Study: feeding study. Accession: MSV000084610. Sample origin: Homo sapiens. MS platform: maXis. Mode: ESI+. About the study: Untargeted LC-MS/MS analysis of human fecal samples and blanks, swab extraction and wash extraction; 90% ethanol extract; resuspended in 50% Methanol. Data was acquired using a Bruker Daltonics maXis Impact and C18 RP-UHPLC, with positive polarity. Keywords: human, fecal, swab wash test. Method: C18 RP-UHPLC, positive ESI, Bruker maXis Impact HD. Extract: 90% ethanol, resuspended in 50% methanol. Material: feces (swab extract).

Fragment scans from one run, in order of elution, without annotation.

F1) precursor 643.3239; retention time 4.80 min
180.100 : 165
303.166 : 1000
304.168 : 174
347.156 : 198
433.190 : 257
469.247 : 209
482.222 : 147
500.231 : 266
518.240 : 140
594.327 : 215

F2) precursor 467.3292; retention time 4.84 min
180.099 : 368
251.175 : 237
269.185 : 411
285.180 : 210
287.135 : 374
309.215 : 202
345.140 : 1000
347.159 : 266
393.275 : 240
395.284 : 236

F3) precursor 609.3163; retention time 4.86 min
180.099 : 1000
181.102 : 152
301.149 : 281
303.166 : 580
304.167 : 124
317.145 : 361
318.147 : 76
319.159 : 72
347.154 : 66
609.314 : 105

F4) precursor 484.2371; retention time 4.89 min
152.068 : 64
180.099 : 99
271.139 : 120
281.125 : 62
299.134 : 80
331.161 : 385
332.164 : 98
358.148 : 121
359.155 : 1000
360.158 : 252

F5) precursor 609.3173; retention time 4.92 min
124.074 : 60
180.099 : 1000
181.103 : 102
182.079 : 42
301.151 : 110
303.165 : 570
304.168 : 131
317.145 : 79
319.159 : 84
484.235 : 106

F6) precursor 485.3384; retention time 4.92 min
180.098 : 138
209.075 : 142
253.191 : 347
255.205 : 155
271.139 : 138
271.202 : 149
299.137 : 200
331.160 : 396
359.153 : 1000
360.159 : 220

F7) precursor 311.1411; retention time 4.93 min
97.065 : 208
123.078 : 308
133.099 : 140
181.081 : 202
208.094 : 192
251.114 : 189
265.167 : 438
309.126 : 191
309.190 : 1000
311.139 : 140

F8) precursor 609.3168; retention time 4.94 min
124.074 : 55
180.099 : 1000
181.102 : 112
182.078 : 38
301.149 : 42
303.165 : 420
304.168 : 87
317.142 : 45
319.160 : 33
484.235 : 68

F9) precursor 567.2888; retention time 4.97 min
135.114 : 54
180.097 : 74
187.145 : 102
189.159 : 76
261.106 : 63
333.200 : 90
469.322 : 138
487.332 : 106
565.355 : 109
567.288 : 1000

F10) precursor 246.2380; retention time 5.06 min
81.068 : 83
88.075 : 120
97.064 : 88
102.088 : 105
106.084 : 141
109.063 : 112
111.080 : 87
124.084 : 99
228.228 : 168
246.237 : 1000

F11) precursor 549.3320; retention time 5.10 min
299.169 : 591
300.177 : 1000
301.180 : 209
302.184 : 27
424.251 : 104
425.258 : 186
426.261 : 56
547.314 : 21
547.344 : 16
549.332 : 265

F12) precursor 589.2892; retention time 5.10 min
299.134 : 279
300.137 : 49
348.201 : 76
406.206 : 68
421.228 : 47
464.209 : 310
465.214 : 254
466.224 : 1000
467.227 : 248
589.288 : 81
